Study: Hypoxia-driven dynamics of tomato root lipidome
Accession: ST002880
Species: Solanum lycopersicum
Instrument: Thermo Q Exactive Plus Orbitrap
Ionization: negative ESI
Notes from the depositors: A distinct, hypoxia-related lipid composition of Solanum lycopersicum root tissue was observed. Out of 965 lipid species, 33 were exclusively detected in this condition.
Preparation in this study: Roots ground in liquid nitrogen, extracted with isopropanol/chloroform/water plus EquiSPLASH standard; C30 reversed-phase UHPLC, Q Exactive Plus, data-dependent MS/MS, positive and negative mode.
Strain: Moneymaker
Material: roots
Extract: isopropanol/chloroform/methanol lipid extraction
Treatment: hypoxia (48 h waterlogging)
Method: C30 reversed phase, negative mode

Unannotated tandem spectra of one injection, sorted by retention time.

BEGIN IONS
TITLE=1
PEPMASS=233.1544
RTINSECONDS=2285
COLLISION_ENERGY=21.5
83.049 1
97.064 1
112.984 6
115.920 1
133.885 1
137.003 1
138.999 22
144.951 1
157.884 9
158.884 4
158.892 5
159.065 2
159.893 10
176.941 2
188.942 7
189.942 1
200.865 5
200.939 29
201.865 2
201.940 28
202.169 1
215.155 1
233.153 100
END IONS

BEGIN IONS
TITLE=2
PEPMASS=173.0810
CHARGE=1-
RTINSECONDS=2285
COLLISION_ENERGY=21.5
59.012 8
64.922 2
76.957 3
78.953 6
111.080 56
112.084 3
112.984 9
115.919 4
127.111 7
129.055 5
129.090 5
155.886 5
156.894 6
173.081 100
END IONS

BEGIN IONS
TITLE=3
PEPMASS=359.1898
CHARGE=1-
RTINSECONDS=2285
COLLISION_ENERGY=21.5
77.104 27
112.984 58
169.203 24
233.166 100
248.037 26
268.788 26
295.182 58
346.906 26
END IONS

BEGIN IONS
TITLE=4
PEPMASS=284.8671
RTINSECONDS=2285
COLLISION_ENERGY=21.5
112.984 10
158.889 9
252.877 100
284.866 4
END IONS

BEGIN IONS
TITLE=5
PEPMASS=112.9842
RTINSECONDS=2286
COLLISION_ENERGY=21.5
68.994 100
112.984 9
END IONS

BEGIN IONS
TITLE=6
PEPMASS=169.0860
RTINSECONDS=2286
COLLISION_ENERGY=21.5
71.049 10
97.065 5
123.080 5
125.059 8
125.096 100
126.100 3
169.086 40
END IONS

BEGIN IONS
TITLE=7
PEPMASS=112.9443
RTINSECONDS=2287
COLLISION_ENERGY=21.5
59.049 2
68.994 100
END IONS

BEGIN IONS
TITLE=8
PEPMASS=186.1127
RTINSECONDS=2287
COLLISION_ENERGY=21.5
59.946 2
70.977 2
112.985 2
125.096 61
142.897 16
158.892 21
169.085 2
186.113 100
END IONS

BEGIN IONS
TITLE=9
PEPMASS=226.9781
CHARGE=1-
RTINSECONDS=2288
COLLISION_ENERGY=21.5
68.994 8
112.984 100
END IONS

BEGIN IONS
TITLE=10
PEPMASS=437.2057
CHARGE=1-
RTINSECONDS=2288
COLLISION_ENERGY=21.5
68.994 9
112.984 100
END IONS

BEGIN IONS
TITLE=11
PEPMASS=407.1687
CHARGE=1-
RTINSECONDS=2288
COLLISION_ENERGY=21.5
57.595 3
61.913 3
68.994 7
70.478 22
71.308 3
111.514 3
112.984 100
114.534 3
185.526 3
203.649 4
233.411 3
313.485 3
END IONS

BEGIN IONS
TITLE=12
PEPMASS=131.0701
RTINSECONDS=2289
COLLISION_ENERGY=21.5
85.064 69
87.044 100
96.030 14
99.924 21
113.925 32
131.070 86
END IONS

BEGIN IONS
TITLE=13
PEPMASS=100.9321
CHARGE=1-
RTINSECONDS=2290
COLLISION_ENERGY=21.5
57.033 3
65.915 2
68.010 2
69.942 12
69.947 10
100.932 100
END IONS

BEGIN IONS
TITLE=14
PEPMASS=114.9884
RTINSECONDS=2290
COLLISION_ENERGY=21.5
68.994 100
71.012 9
71.049 9
97.930 9
99.924 40
114.989 17
END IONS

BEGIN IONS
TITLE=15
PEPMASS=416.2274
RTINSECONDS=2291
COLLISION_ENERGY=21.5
63.049 65
63.052 62
196.058 58
204.081 69
212.909 78
214.912 100
398.664 73
END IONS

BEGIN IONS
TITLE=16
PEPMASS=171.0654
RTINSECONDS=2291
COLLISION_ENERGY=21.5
53.946 7
68.994 13
74.960 22
76.956 47
99.080 7
102.956 14
109.064 17
112.984 100
127.075 93
127.112 17
139.851 8
171.065 43
END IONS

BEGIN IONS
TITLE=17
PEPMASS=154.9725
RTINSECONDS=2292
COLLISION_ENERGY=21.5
58.990 11
60.986 24
68.994 17
111.044 2
111.080 2
112.984 100
154.972 2
END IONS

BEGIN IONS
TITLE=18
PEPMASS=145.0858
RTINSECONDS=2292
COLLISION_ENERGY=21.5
72.018 3
83.049 30
99.080 18
99.924 8
100.932 36
101.059 26
101.932 4
115.919 100
116.919 13
116.927 4
145.086 24
END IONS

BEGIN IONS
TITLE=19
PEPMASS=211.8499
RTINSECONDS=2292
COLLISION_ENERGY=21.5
65.894 2
118.923 7
151.110 2
167.106 5
168.110 3
179.858 100
180.858 41
211.848 17
END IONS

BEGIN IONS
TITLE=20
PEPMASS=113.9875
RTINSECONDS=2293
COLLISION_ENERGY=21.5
57.033 4
59.049 6
68.994 100
69.998 79
97.930 2
113.988 17
END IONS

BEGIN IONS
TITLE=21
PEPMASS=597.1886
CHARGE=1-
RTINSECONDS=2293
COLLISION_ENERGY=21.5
100.932 18
112.984 14
115.919 39
158.974 100
494.092 2
END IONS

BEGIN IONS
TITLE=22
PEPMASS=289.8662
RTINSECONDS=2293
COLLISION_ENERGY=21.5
112.984 3
163.889 12
257.876 100
289.866 4
END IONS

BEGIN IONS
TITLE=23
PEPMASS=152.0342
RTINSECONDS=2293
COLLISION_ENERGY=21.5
78.958 4
86.886 3
108.044 5
109.028 4
111.017 3
122.036 4
152.034 100
END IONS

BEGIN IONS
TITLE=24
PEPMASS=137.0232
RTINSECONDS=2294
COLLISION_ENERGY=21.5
81.063 9
93.033 100
93.044 15
108.020 38
137.023 95
END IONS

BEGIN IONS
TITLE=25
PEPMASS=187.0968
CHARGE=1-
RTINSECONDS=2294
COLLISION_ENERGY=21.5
59.012 2
71.049 1
99.924 5
115.920 3
116.927 2
119.146 1
125.096 47
126.099 3
129.054 2
129.935 1
142.897 12
143.070 2
143.106 3
143.898 14
158.892 21
159.893 24
169.087 2
187.097 100
END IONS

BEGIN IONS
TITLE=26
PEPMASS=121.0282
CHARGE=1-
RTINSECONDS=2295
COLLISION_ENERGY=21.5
70.160 18
71.307 2
94.029 5
121.028 100
END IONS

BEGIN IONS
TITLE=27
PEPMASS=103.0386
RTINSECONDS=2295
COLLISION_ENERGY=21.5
57.033 100
59.049 23
103.039 22
END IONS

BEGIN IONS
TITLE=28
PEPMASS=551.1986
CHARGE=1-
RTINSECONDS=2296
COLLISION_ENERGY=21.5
68.994 11
112.984 100
END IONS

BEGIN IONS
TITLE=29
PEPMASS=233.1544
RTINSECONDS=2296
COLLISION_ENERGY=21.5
66.993 1
83.049 2
100.924 2
101.932 2
112.984 8
116.920 1
138.999 22
145.922 2
157.884 7
158.884 4
158.892 6
158.931 2
159.065 2
159.893 9
188.942 8
200.865 5
200.939 26
201.864 3
201.940 27
228.240 1
233.152 100
END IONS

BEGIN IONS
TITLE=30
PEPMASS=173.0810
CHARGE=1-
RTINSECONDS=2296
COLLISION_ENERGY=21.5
59.012 8
70.941 13
70.944 4
78.953 5
111.080 60
112.084 3
112.984 10
127.112 4
129.055 4
129.091 6
129.878 3
145.086 3
155.885 3
156.893 3
173.081 100
END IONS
